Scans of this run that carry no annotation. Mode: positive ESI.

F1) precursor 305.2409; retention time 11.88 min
[m/z: 158.9647, ab: 73 | m/z: 259.0362, ab: 90 | m/z: 303.1013, ab: 73 | m/z: 303.1427, ab: 100]

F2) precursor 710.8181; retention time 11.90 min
[m/z: 144.1017, ab: 8 | m/z: 200.1282, ab: 8 | m/z: 226.9525, ab: 7 | m/z: 336.9393, ab: 14 | m/z: 362.9318, ab: 9 | m/z: 371.1590, ab: 8 | m/z: 428.3260, ab: 7 | m/z: 430.9272, ab: 7 | m/z: 446.3812, ab: 9 | m/z: 447.3780, ab: 8 | m/z: 460.3985, ab: 57 | m/z: 461.4042, ab: 23 | m/z: 474.4140, ab: 100 | m/z: 475.4149, ab: 49]

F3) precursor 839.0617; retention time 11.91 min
[m/z: 158.9645, ab: 18 | m/z: 226.9504, ab: 100 | m/z: 362.9219, ab: 31 | m/z: 430.9131, ab: 30 | m/z: 470.0795, ab: 14 | m/z: 498.8979, ab: 29 | m/z: 566.8867, ab: 39 | m/z: 567.8944, ab: 14 | m/z: 634.8788, ab: 18 | m/z: 636.8779, ab: 13 | m/z: 702.8577, ab: 23 | m/z: 703.8567, ab: 14 | m/z: 770.8488, ab: 20 | m/z: 836.5853, ab: 12]

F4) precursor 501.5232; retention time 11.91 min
[m/z: 158.9647, ab: 10 | m/z: 160.1610, ab: 6 | m/z: 184.8857, ab: 11 | m/z: 226.9507, ab: 100 | m/z: 227.9554, ab: 7 | m/z: 294.9355, ab: 10 | m/z: 320.8612, ab: 7 | m/z: 321.8671, ab: 6 | m/z: 362.9261, ab: 27 | m/z: 366.9055, ab: 6 | m/z: 386.8507, ab: 7 | m/z: 437.2491, ab: 8 | m/z: 461.0254, ab: 8 | m/z: 466.3381, ab: 8]

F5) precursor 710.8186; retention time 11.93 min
[m/z: 144.0994, ab: 10 | m/z: 162.1112, ab: 7 | m/z: 226.9513, ab: 15 | m/z: 236.1479, ab: 7 | m/z: 362.9182, ab: 6 | m/z: 427.3292, ab: 12 | m/z: 446.3847, ab: 13 | m/z: 460.3970, ab: 58 | m/z: 461.4012, ab: 23 | m/z: 472.4014, ab: 8 | m/z: 474.4139, ab: 100 | m/z: 475.4140, ab: 22 | m/z: 476.4171, ab: 9 | m/z: 708.5132, ab: 7]

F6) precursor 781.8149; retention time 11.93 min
[m/z: 142.1209, ab: 13 | m/z: 226.9495, ab: 25 | m/z: 284.1326, ab: 10 | m/z: 430.9098, ab: 21 | m/z: 495.5222, ab: 12 | m/z: 499.3490, ab: 100 | m/z: 500.3514, ab: 34 | m/z: 501.3524, ab: 12 | m/z: 579.4095, ab: 10 | m/z: 699.5462, ab: 30 | m/z: 700.5648, ab: 10 | m/z: 712.5844, ab: 13 | m/z: 720.6533, ab: 12 | m/z: 779.5097, ab: 24]

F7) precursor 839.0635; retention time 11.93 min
[m/z: 158.9613, ab: 14 | m/z: 226.9503, ab: 100 | m/z: 227.9564, ab: 12 | m/z: 294.9467, ab: 10 | m/z: 362.9312, ab: 13 | m/z: 430.9173, ab: 18 | m/z: 498.9056, ab: 14 | m/z: 566.8867, ab: 26 | m/z: 634.8762, ab: 22 | m/z: 702.8602, ab: 43 | m/z: 704.8716, ab: 9 | m/z: 770.8457, ab: 24 | m/z: 771.8396, ab: 10 | m/z: 837.5074, ab: 10]

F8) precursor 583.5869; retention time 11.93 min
[m/z: 141.1217, ab: 19 | m/z: 158.9603, ab: 28 | m/z: 177.0520, ab: 18 | m/z: 226.9517, ab: 26 | m/z: 279.1912, ab: 100 | m/z: 280.1902, ab: 22 | m/z: 282.1940, ab: 23 | m/z: 327.2279, ab: 24 | m/z: 368.9118, ab: 19 | m/z: 378.8957, ab: 18 | m/z: 466.5387, ab: 19 | m/z: 544.5315, ab: 33 | m/z: 580.6322, ab: 50 | m/z: 581.4585, ab: 24]

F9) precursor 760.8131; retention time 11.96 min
[m/z: 226.9503, ab: 22 | m/z: 236.1486, ab: 30 | m/z: 265.9675, ab: 12 | m/z: 362.9294, ab: 14 | m/z: 474.3333, ab: 15 | m/z: 482.3777, ab: 25 | m/z: 500.3926, ab: 100 | m/z: 501.3932, ab: 27 | m/z: 522.5914, ab: 15 | m/z: 671.5540, ab: 19 | m/z: 673.5352, ab: 25 | m/z: 685.6102, ab: 14 | m/z: 757.5950, ab: 17 | m/z: 758.6194, ab: 31]

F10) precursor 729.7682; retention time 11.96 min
[m/z: 226.9504, ab: 40 | m/z: 320.8613, ab: 30 | m/z: 430.9103, ab: 27 | m/z: 629.4037, ab: 27 | m/z: 645.5414, ab: 99 | m/z: 646.5441, ab: 94 | m/z: 658.5718, ab: 75 | m/z: 685.4296, ab: 69 | m/z: 686.4416, ab: 21 | m/z: 687.4358, ab: 21 | m/z: 698.4872, ab: 40 | m/z: 726.6627, ab: 26 | m/z: 727.4979, ab: 100 | m/z: 728.0098, ab: 71]

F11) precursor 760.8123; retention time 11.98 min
[m/z: 216.9239, ab: 18 | m/z: 226.9491, ab: 55 | m/z: 236.1498, ab: 21 | m/z: 430.9135, ab: 16 | m/z: 482.3870, ab: 33 | m/z: 498.9119, ab: 14 | m/z: 500.3969, ab: 100 | m/z: 501.3933, ab: 29 | m/z: 671.5503, ab: 24 | m/z: 673.5532, ab: 16 | m/z: 674.5423, ab: 17 | m/z: 756.5959, ab: 19 | m/z: 757.5275, ab: 19 | m/z: 758.6219, ab: 32]

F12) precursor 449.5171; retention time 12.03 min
[m/z: 123.0823, ab: 79 | m/z: 141.0325, ab: 71 | m/z: 174.9411, ab: 87 | m/z: 207.1814, ab: 78 | m/z: 240.2617, ab: 70 | m/z: 246.1729, ab: 71 | m/z: 260.9517, ab: 75 | m/z: 368.7376, ab: 67 | m/z: 370.8267, ab: 100 | m/z: 379.1801, ab: 73 | m/z: 385.1039, ab: 83 | m/z: 416.7591, ab: 67 | m/z: 419.0409, ab: 65 | m/z: 446.2449, ab: 73]

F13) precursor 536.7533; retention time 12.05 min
[m/z: 151.0334, ab: 48 | m/z: 226.9482, ab: 77 | m/z: 254.2889, ab: 56 | m/z: 256.2624, ab: 48 | m/z: 268.2986, ab: 72 | m/z: 282.3137, ab: 78 | m/z: 284.2946, ab: 83 | m/z: 441.2899, ab: 69 | m/z: 442.3815, ab: 52 | m/z: 471.8066, ab: 72 | m/z: 494.5207, ab: 100 | m/z: 533.4483, ab: 49 | m/z: 533.8333, ab: 96 | m/z: 534.5560, ab: 66]

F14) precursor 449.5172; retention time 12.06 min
[m/z: 158.9608, ab: 45 | m/z: 189.9888, ab: 50 | m/z: 226.9538, ab: 73 | m/z: 262.0260, ab: 50 | m/z: 273.8940, ab: 41 | m/z: 340.2454, ab: 41 | m/z: 352.3527, ab: 45 | m/z: 385.1815, ab: 38 | m/z: 404.1976, ab: 39 | m/z: 407.3238, ab: 100 | m/z: 409.3550, ab: 39 | m/z: 447.2652, ab: 39 | m/z: 447.2974, ab: 41 | m/z: 447.3335, ab: 68]

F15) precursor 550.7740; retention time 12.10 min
[m/z: 226.9515, ab: 41 | m/z: 241.2274, ab: 26 | m/z: 243.9390, ab: 33 | m/z: 282.3177, ab: 22 | m/z: 296.3370, ab: 27 | m/z: 298.3466, ab: 30 | m/z: 312.2936, ab: 23 | m/z: 470.0011, ab: 22 | m/z: 492.5478, ab: 100 | m/z: 532.5610, ab: 34 | m/z: 534.5540, ab: 28 | m/z: 548.3346, ab: 36 | m/z: 548.5812, ab: 25 | m/z: 548.8434, ab: 27]

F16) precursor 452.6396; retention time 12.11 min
[m/z: 179.9926, ab: 58 | m/z: 190.9854, ab: 58 | m/z: 228.2663, ab: 100 | m/z: 235.8007, ab: 57 | m/z: 243.2899, ab: 64 | m/z: 256.2667, ab: 56 | m/z: 259.0132, ab: 48 | m/z: 318.2465, ab: 53 | m/z: 320.8714, ab: 56 | m/z: 347.1946, ab: 56 | m/z: 369.1551, ab: 60 | m/z: 409.1363, ab: 55 | m/z: 413.2712, ab: 56 | m/z: 449.8657, ab: 62]

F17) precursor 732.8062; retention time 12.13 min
[m/z: 158.9621, ab: 27 | m/z: 226.9507, ab: 28 | m/z: 362.9241, ab: 20 | m/z: 430.9124, ab: 42 | m/z: 474.4131, ab: 36 | m/z: 486.4167, ab: 26 | m/z: 494.5556, ab: 22 | m/z: 495.5588, ab: 16 | m/z: 631.4106, ab: 18 | m/z: 645.5385, ab: 100 | m/z: 646.5433, ab: 57 | m/z: 658.5709, ab: 41 | m/z: 659.5729, ab: 22 | m/z: 730.5986, ab: 21]

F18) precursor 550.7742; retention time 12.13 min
[m/z: 209.0524, ab: 40 | m/z: 226.9532, ab: 75 | m/z: 231.1765, ab: 39 | m/z: 236.9081, ab: 38 | m/z: 270.3144, ab: 40 | m/z: 293.1620, ab: 39 | m/z: 464.5108, ab: 54 | m/z: 475.4087, ab: 71 | m/z: 490.5423, ab: 42 | m/z: 492.5544, ab: 52 | m/z: 493.5551, ab: 100 | m/z: 509.5490, ab: 52 | m/z: 518.8433, ab: 43 | m/z: 547.4310, ab: 40]

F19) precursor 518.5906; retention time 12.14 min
[m/z: 243.9393, ab: 17 | m/z: 270.3179, ab: 39 | m/z: 271.3247, ab: 18 | m/z: 294.9397, ab: 17 | m/z: 297.1066, ab: 18 | m/z: 313.1698, ab: 20 | m/z: 364.7434, ab: 19 | m/z: 381.2914, ab: 17 | m/z: 478.2981, ab: 19 | m/z: 481.2782, ab: 19 | m/z: 486.4218, ab: 18 | m/z: 507.1310, ab: 19 | m/z: 516.3622, ab: 22 | m/z: 516.5079, ab: 100]

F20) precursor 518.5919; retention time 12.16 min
[m/z: 107.9392, ab: 63 | m/z: 195.9501, ab: 57 | m/z: 200.9561, ab: 49 | m/z: 226.9555, ab: 67 | m/z: 243.9450, ab: 91 | m/z: 261.9868, ab: 52 | m/z: 263.2540, ab: 60 | m/z: 270.3141, ab: 75 | m/z: 362.9238, ab: 52 | m/z: 383.0086, ab: 48 | m/z: 485.3073, ab: 48 | m/z: 515.3433, ab: 81 | m/z: 516.3654, ab: 71 | m/z: 516.5087, ab: 100]

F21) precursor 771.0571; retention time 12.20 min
[m/z: 226.9515, ab: 100 | m/z: 362.9290, ab: 33 | m/z: 430.9167, ab: 72 | m/z: 498.9002, ab: 39 | m/z: 499.9096, ab: 14 | m/z: 566.8900, ab: 35 | m/z: 567.8872, ab: 15 | m/z: 634.8795, ab: 24 | m/z: 702.8585, ab: 16 | m/z: 767.5212, ab: 15 | m/z: 767.6268, ab: 12 | m/z: 767.6851, ab: 12 | m/z: 768.6409, ab: 12 | m/z: 769.5159, ab: 15]

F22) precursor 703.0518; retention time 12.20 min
[m/z: 158.9637, ab: 42 | m/z: 226.9523, ab: 100 | m/z: 294.9506, ab: 10 | m/z: 362.9272, ab: 14 | m/z: 393.2982, ab: 16 | m/z: 430.9141, ab: 85 | m/z: 431.9297, ab: 16 | m/z: 498.8983, ab: 32 | m/z: 566.8899, ab: 23 | m/z: 634.8684, ab: 11 | m/z: 671.9411, ab: 10 | m/z: 701.3928, ab: 12 | m/z: 701.4766, ab: 22 | m/z: 701.5457, ab: 11]

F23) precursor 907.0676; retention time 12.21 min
[m/z: 226.9527, ab: 100 | m/z: 227.9531, ab: 11 | m/z: 294.9399, ab: 12 | m/z: 362.9266, ab: 20 | m/z: 363.9226, ab: 8 | m/z: 430.9188, ab: 20 | m/z: 566.8939, ab: 14 | m/z: 634.8745, ab: 16 | m/z: 702.8719, ab: 15 | m/z: 770.8555, ab: 23 | m/z: 837.4826, ab: 8 | m/z: 838.8418, ab: 14 | m/z: 839.4891, ab: 9 | m/z: 903.5530, ab: 14]

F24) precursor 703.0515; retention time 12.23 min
[m/z: 158.9662, ab: 29 | m/z: 226.9506, ab: 71 | m/z: 294.9430, ab: 14 | m/z: 313.2677, ab: 9 | m/z: 362.9265, ab: 34 | m/z: 430.9147, ab: 100 | m/z: 448.2523, ab: 13 | m/z: 494.5608, ab: 10 | m/z: 498.9031, ab: 13 | m/z: 566.8898, ab: 30 | m/z: 700.6628, ab: 10 | m/z: 701.3975, ab: 20 | m/z: 701.4734, ab: 8 | m/z: 701.5262, ab: 10]

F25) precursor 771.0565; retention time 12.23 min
[m/z: 124.9570, ab: 10 | m/z: 158.9639, ab: 59 | m/z: 226.9516, ab: 100 | m/z: 227.9485, ab: 19 | m/z: 230.0411, ab: 10 | m/z: 362.9273, ab: 29 | m/z: 430.8454, ab: 13 | m/z: 430.9137, ab: 83 | m/z: 498.9026, ab: 49 | m/z: 503.3936, ab: 12 | m/z: 566.8906, ab: 21 | m/z: 634.8710, ab: 14 | m/z: 702.8641, ab: 13 | m/z: 769.5360, ab: 18]

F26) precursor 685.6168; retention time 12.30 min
[m/z: 136.0386, ab: 40 | m/z: 226.9501, ab: 44 | m/z: 331.1789, ab: 37 | m/z: 430.9075, ab: 36 | m/z: 460.4001, ab: 59 | m/z: 461.3963, ab: 37 | m/z: 619.4904, ab: 58 | m/z: 634.8834, ab: 35 | m/z: 641.4717, ab: 39 | m/z: 656.5222, ab: 36 | m/z: 657.5104, ab: 37 | m/z: 683.4319, ab: 100 | m/z: 683.5750, ab: 64 | m/z: 685.6128, ab: 50]

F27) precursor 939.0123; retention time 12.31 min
[m/z: 226.9524, ab: 100 | m/z: 323.1069, ab: 10 | m/z: 333.1661, ab: 10 | m/z: 430.9155, ab: 13 | m/z: 437.1866, ab: 13 | m/z: 494.5589, ab: 13 | m/z: 566.8928, ab: 11 | m/z: 583.2732, ab: 10 | m/z: 634.8753, ab: 11 | m/z: 659.4443, ab: 14 | m/z: 702.8633, ab: 15 | m/z: 732.6213, ab: 17 | m/z: 770.8678, ab: 12 | m/z: 935.7524, ab: 17]

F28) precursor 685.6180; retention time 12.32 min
[m/z: 136.0379, ab: 22 | m/z: 147.1222, ab: 17 | m/z: 226.9510, ab: 44 | m/z: 332.2625, ab: 17 | m/z: 401.3072, ab: 33 | m/z: 403.3221, ab: 24 | m/z: 460.4042, ab: 22 | m/z: 566.8911, ab: 18 | m/z: 619.4924, ab: 31 | m/z: 656.5285, ab: 47 | m/z: 657.5269, ab: 25 | m/z: 682.3778, ab: 26 | m/z: 683.4366, ab: 51 | m/z: 683.5680, ab: 100]

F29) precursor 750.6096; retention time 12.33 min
[m/z: 226.9494, ab: 17 | m/z: 263.1416, ab: 9 | m/z: 311.1840, ab: 8 | m/z: 362.9293, ab: 9 | m/z: 566.8726, ab: 8 | m/z: 709.3815, ab: 100 | m/z: 710.3802, ab: 44 | m/z: 711.3797, ab: 58 | m/z: 712.3795, ab: 24 | m/z: 746.8473, ab: 17 | m/z: 746.9118, ab: 9 | m/z: 747.5063, ab: 7 | m/z: 747.8533, ab: 32 | m/z: 748.6984, ab: 9]

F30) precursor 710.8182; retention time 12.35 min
[m/z: 439.2009, ab: 32 | m/z: 446.3831, ab: 30 | m/z: 460.3983, ab: 100 | m/z: 461.3990, ab: 33 | m/z: 474.3764, ab: 31 | m/z: 474.4134, ab: 98 | m/z: 475.4183, ab: 51 | m/z: 495.2649, ab: 95 | m/z: 496.2682, ab: 54 | m/z: 551.3274, ab: 45 | m/z: 663.4520, ab: 81 | m/z: 664.4507, ab: 39 | m/z: 682.5370, ab: 31 | m/z: 708.5102, ab: 97]

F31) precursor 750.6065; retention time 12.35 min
[m/z: 495.5663, ab: 6 | m/z: 685.4332, ab: 19 | m/z: 686.4367, ab: 7 | m/z: 693.3402, ab: 9 | m/z: 694.3549, ab: 5 | m/z: 696.3380, ab: 7 | m/z: 709.3821, ab: 100 | m/z: 710.3825, ab: 53 | m/z: 711.3812, ab: 43 | m/z: 712.3823, ab: 16 | m/z: 713.3835, ab: 5 | m/z: 746.8501, ab: 5 | m/z: 747.8510, ab: 6 | m/z: 748.6071, ab: 5]

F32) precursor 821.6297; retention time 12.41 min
[m/z: 158.0979, ab: 6 | m/z: 158.9630, ab: 16 | m/z: 161.1083, ab: 9 | m/z: 162.1256, ab: 8 | m/z: 164.1424, ab: 6 | m/z: 226.9518, ab: 20 | m/z: 362.9322, ab: 7 | m/z: 432.9328, ab: 6 | m/z: 685.4333, ab: 100 | m/z: 685.5584, ab: 7 | m/z: 686.4345, ab: 34 | m/z: 687.4393, ab: 21 | m/z: 785.5566, ab: 6 | m/z: 811.4606, ab: 6]

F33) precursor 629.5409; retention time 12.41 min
[m/z: 142.9409, ab: 34 | m/z: 158.9644, ab: 33 | m/z: 226.9479, ab: 100 | m/z: 249.1850, ab: 34 | m/z: 357.1422, ab: 34 | m/z: 362.9290, ab: 31 | m/z: 373.2903, ab: 37 | m/z: 430.9127, ab: 62 | m/z: 431.0057, ab: 33 | m/z: 539.5873, ab: 33 | m/z: 562.3685, ab: 38 | m/z: 563.4559, ab: 35 | m/z: 587.3988, ab: 30 | m/z: 596.3588, ab: 38]

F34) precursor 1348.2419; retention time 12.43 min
[m/z: 362.9209, ab: 5 | m/z: 401.9406, ab: 3 | m/z: 491.6982, ab: 3 | m/z: 680.7051, ab: 3 | m/z: 683.9587, ab: 3 | m/z: 685.4344, ab: 100 | m/z: 686.4375, ab: 49 | m/z: 687.4385, ab: 17 | m/z: 688.4355, ab: 4 | m/z: 727.4442, ab: 3 | m/z: 786.8527, ab: 3 | m/z: 855.6031, ab: 3 | m/z: 1057.5310, ab: 3 | m/z: 1346.1091, ab: 4]

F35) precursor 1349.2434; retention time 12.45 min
[m/z: 226.9489, ab: 7 | m/z: 294.9417, ab: 4 | m/z: 434.9963, ab: 4 | m/z: 545.1516, ab: 4 | m/z: 566.8770, ab: 4 | m/z: 685.4323, ab: 100 | m/z: 686.4373, ab: 44 | m/z: 687.4410, ab: 9 | m/z: 688.4470, ab: 6 | m/z: 690.8752, ab: 5 | m/z: 709.3857, ab: 5 | m/z: 879.4561, ab: 4 | m/z: 1038.4315, ab: 5 | m/z: 1074.7275, ab: 4]

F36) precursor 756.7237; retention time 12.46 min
[m/z: 94.0638, ab: 6 | m/z: 362.9596, ab: 5 | m/z: 430.9183, ab: 5 | m/z: 671.5547, ab: 7 | m/z: 673.5389, ab: 5 | m/z: 685.4323, ab: 39 | m/z: 686.4370, ab: 26 | m/z: 687.4450, ab: 8 | m/z: 711.3754, ab: 60 | m/z: 712.3795, ab: 100 | m/z: 713.3841, ab: 29 | m/z: 714.3745, ab: 9 | m/z: 753.4158, ab: 19 | m/z: 754.4195, ab: 14]

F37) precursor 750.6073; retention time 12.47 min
[m/z: 685.4344, ab: 5 | m/z: 686.4390, ab: 2 | m/z: 693.3474, ab: 3 | m/z: 709.3806, ab: 100 | m/z: 710.3832, ab: 46 | m/z: 711.3801, ab: 53 | m/z: 712.3819, ab: 19 | m/z: 713.3828, ab: 4]

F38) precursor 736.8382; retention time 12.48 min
[m/z: 226.9520, ab: 85 | m/z: 236.1470, ab: 49 | m/z: 294.9370, ab: 52 | m/z: 362.9264, ab: 86 | m/z: 430.9124, ab: 100 | m/z: 456.3687, ab: 41 | m/z: 474.4135, ab: 88 | m/z: 486.4160, ab: 43 | m/z: 500.3952, ab: 72 | m/z: 501.3957, ab: 44 | m/z: 566.8810, ab: 43 | m/z: 634.8634, ab: 44 | m/z: 659.5717, ab: 81 | m/z: 733.6080, ab: 63]

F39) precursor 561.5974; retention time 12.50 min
[m/z: 189.1611, ab: 28 | m/z: 193.0808, ab: 27 | m/z: 218.9198, ab: 44 | m/z: 226.9514, ab: 32 | m/z: 233.1468, ab: 60 | m/z: 284.2873, ab: 27 | m/z: 527.8237, ab: 29 | m/z: 540.9830, ab: 35 | m/z: 543.4312, ab: 31 | m/z: 558.5605, ab: 49 | m/z: 559.3823, ab: 56 | m/z: 559.4310, ab: 55 | m/z: 559.5148, ab: 27 | m/z: 559.5541, ab: 100]

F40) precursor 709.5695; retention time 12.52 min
[m/z: 439.3167, ab: 23 | m/z: 460.5197, ab: 29 | m/z: 461.5295, ab: 20 | m/z: 474.5399, ab: 45 | m/z: 475.5449, ab: 18 | m/z: 495.3957, ab: 54 | m/z: 496.3977, ab: 23 | m/z: 551.4746, ab: 41 | m/z: 552.4799, ab: 15 | m/z: 607.5505, ab: 22 | m/z: 663.6279, ab: 100 | m/z: 664.6304, ab: 49 | m/z: 665.6394, ab: 15 | m/z: 706.7430, ab: 18]

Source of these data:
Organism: Cyanobacteria
Acquired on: maXis
Preparation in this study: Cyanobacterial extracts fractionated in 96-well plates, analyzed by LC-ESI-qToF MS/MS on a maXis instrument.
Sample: method: LC-ESI-qToF MS/MS, maXis
Title: Cyanobacteria
Repository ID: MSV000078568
